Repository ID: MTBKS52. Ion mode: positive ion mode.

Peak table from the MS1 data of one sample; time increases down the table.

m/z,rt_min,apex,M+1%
112.524,14.73,2.7e1,-
114.019,14.73,1.3e1,-
507.449,14.73,8.9e0,-
101.076,14.74,3.3e1,-
519.441,14.74,1.0e1,-
100.018,14.75,2.0e1,-
466.406,14.75,1.5e1,-
145.960,14.76,2.7e1,-
641.080,14.76,1.2e1,-
586.491,14.76,9.1e0,-
438.379,14.76,8.1e0,-
284.908,14.76,2.8e1,-
506.433,14.76,2.3e1,-
485.252,14.76,1.7e1,-
530.443,14.76,1.3e1,-
512.192,14.76,7.1e0,-
113.968,14.77,2.4e1,-
548.475,14.77,1.6e1,-
178.988,14.77,1.3e1,-
506.228,14.78,2.2e1,-
453.768,14.78,1.7e1,-
509.483,14.78,1.0e1,-
113.521,14.78,7.1e0,-
245.874,14.79,3.3e1,-
520.464,14.79,2.5e1,-
494.443,14.79,1.9e1,54
137.968,14.79,1.8e1,-
183.957,14.79,1.0e1,-
578.534,14.80,2.1e1,-
291.607,14.80,1.3e1,-
142.995,14.81,3.3e1,-
691.429,14.81,1.2e1,-
354.918,14.81,1.0e1,-
556.437,14.81,6.1e0,-
508.450,14.82,2.6e1,-
510.477,14.82,2.4e1,-
632.577,14.82,1.8e1,-
574.507,14.82,1.4e1,-
544.462,14.82,9.1e0,-
538.504,14.82,2.8e1,-
579.548,14.82,9.1e0,-
314.268,14.83,2.0e1,-
244.879,14.83,1.3e1,-
628.551,14.83,1.0e1,-
542.546,14.83,1.0e1,-
633.568,14.83,1.0e1,-
533.453,14.83,1.0e1,-
147.951,14.83,1.0e1,-
223.988,14.84,3.8e1,-
158.964,14.84,2.5e1,-
494.450,14.84,2.1e1,-
543.160,14.85,2.0e1,-
518.433,14.85,1.6e1,-
639.091,14.85,1.6e1,-
149.028,14.85,9.1e0,-
715.151,14.86,2.0e1,-
656.591,14.86,9.1e0,-
101.015,14.87,1.6e1,-
578.531,14.87,2.3e1,-
466.395,14.87,1.6e1,-
572.477,14.87,1.2e1,-
452.372,14.87,1.1e1,-
563.510,14.87,1.0e1,-
508.460,14.88,3.0e1,-
536.493,14.88,2.5e1,-
608.572,14.88,2.3e1,-
616.548,14.88,1.5e1,-
508.471,14.89,2.9e1,-
534.466,14.89,2.8e1,-
574.491,14.89,1.6e1,-
270.089,14.89,1.6e1,-
494.776,14.89,1.4e1,-
302.964,14.89,1.3e1,-
547.481,14.89,1.1e1,-
524.484,14.90,2.8e1,-
140.958,14.90,2.1e1,-
544.444,14.90,1.7e1,-
927.194,14.90,1.5e1,-
591.550,14.90,1.0e1,-
483.438,14.90,7.1e0,-
103.962,14.90,7.1e0,-
496.458,14.91,3.3e1,-
532.452,14.91,2.4e1,-
467.255,14.91,1.9e1,-
449.240,14.91,1.6e1,-
577.505,14.91,1.5e1,-
144.986,14.92,3.5e1,-
648.615,14.92,2.4e1,-
111.981,14.92,1.5e1,-
188.974,14.92,1.1e1,-
454.418,14.92,9.0e0,-
109.524,14.92,7.1e0,-
165.990,14.93,3.2e1,-
554.528,14.93,2.1e1,-
622.590,14.93,2.0e1,-
533.465,14.93,1.3e1,-
562.496,14.93,2.4e1,-
156.993,14.93,2.1e1,-
624.600,14.93,1.7e1,-
549.509,14.93,1.3e1,-
609.567,14.93,1.2e1,-
111.929,14.93,1.2e1,-
302.889,14.93,9.6e0,-
110.521,14.93,6.1e0,-
223.987,14.94,4.6e1,-
539.502,14.94,1.9e1,-
158.961,14.95,2.0e1,-
518.449,14.95,1.8e1,-
185.990,14.95,1.2e1,-
481.420,14.95,9.1e0,-
149.022,14.95,7.8e0,-
145.957,14.96,4.3e1,-
595.570,14.96,1.5e1,-
113.519,14.96,1.4e1,-
282.900,14.96,1.3e1,-
577.525,14.96,1.0e1,-
102.513,14.96,9.1e0,-
124.966,14.96,9.1e0,-
111.468,14.96,7.1e0,-
523.477,14.97,2.0e1,-
540.177,14.97,1.2e1,-
101.968,14.97,9.1e0,-
629.548,14.97,8.1e0,-
550.491,14.98,3.4e1,-
590.524,14.98,2.4e1,-
642.556,14.98,1.8e1,-
672.615,14.98,1.4e1,-
552.515,14.98,3.5e1,-
566.531,14.98,2.8e1,-
647.391,14.98,2.7e1,-
339.146,14.98,1.4e1,-
555.532,14.98,1.2e1,-
125.973,14.98,1.2e1,-
675.611,14.98,1.1e1,-
490.407,14.98,1.1e1,-
138.983,14.99,3.2e1,-
520.454,14.99,3.1e1,-
634.585,14.99,2.4e1,-
114.021,14.99,2.3e1,-
714.628,14.99,6.1e0,-
534.476,15.00,3.2e1,54
494.441,15.00,3.1e1,-
524.488,15.00,2.9e1,-
453.750,15.00,2.0e1,-
508.250,15.00,2.0e1,-
256.912,15.00,1.9e1,-
354.321,15.00,1.5e1,-
110.529,15.00,1.3e1,-
449.226,15.00,9.1e0,-
115.971,15.01,5.1e1,-
144.984,15.01,3.8e1,-
594.568,15.01,3.1e1,-
313.897,15.01,3.1e1,-
620.565,15.01,2.0e1,-
614.521,15.01,1.9e1,-
100.967,15.01,1.9e1,-
616.531,15.01,1.7e1,-
511.468,15.01,1.4e1,-
536.481,15.02,4.4e1,-
485.256,15.02,1.8e1,-
504.432,15.02,1.7e1,-
586.486,15.02,1.2e1,-
564.517,15.03,3.8e1,-
604.538,15.03,3.8e1,-
510.478,15.03,3.4e1,-
185.987,15.03,1.6e1,-
285.901,15.03,1.6e1,-
579.526,15.03,1.2e1,-
716.164,15.03,1.1e1,-
506.444,15.04,3.0e1,-
546.471,15.04,2.6e1,-
509.469,15.04,2.0e1,-
113.525,15.04,1.8e1,-
483.443,15.04,1.5e1,-
497.458,15.04,1.5e1,-
114.020,15.04,2.6e1,-
602.532,15.04,2.1e1,-
454.416,15.04,1.2e1,-
514.523,15.04,1.1e1,-
158.970,15.05,3.2e1,-
563.491,15.05,1.7e1,-
617.554,15.05,1.2e1,-
100.962,15.06,2.3e1,-
542.532,15.06,1.8e1,-
530.458,15.06,1.6e1,-
245.877,15.07,4.1e1,-
632.581,15.07,2.5e1,-
622.594,15.07,2.5e1,-
224.983,15.07,1.4e1,-
928.167,15.07,1.1e1,-
688.595,15.07,1.0e1,-
128.956,15.07,9.1e0,-
512.490,15.08,3.2e1,-
154.974,15.08,2.7e1,-
553.516,15.08,2.0e1,-
660.586,15.08,1.6e1,-
111.570,15.08,8.1e0,-
559.356,15.09,3.2e1,-
596.567,15.09,2.7e1,-
453.765,15.09,2.7e1,-
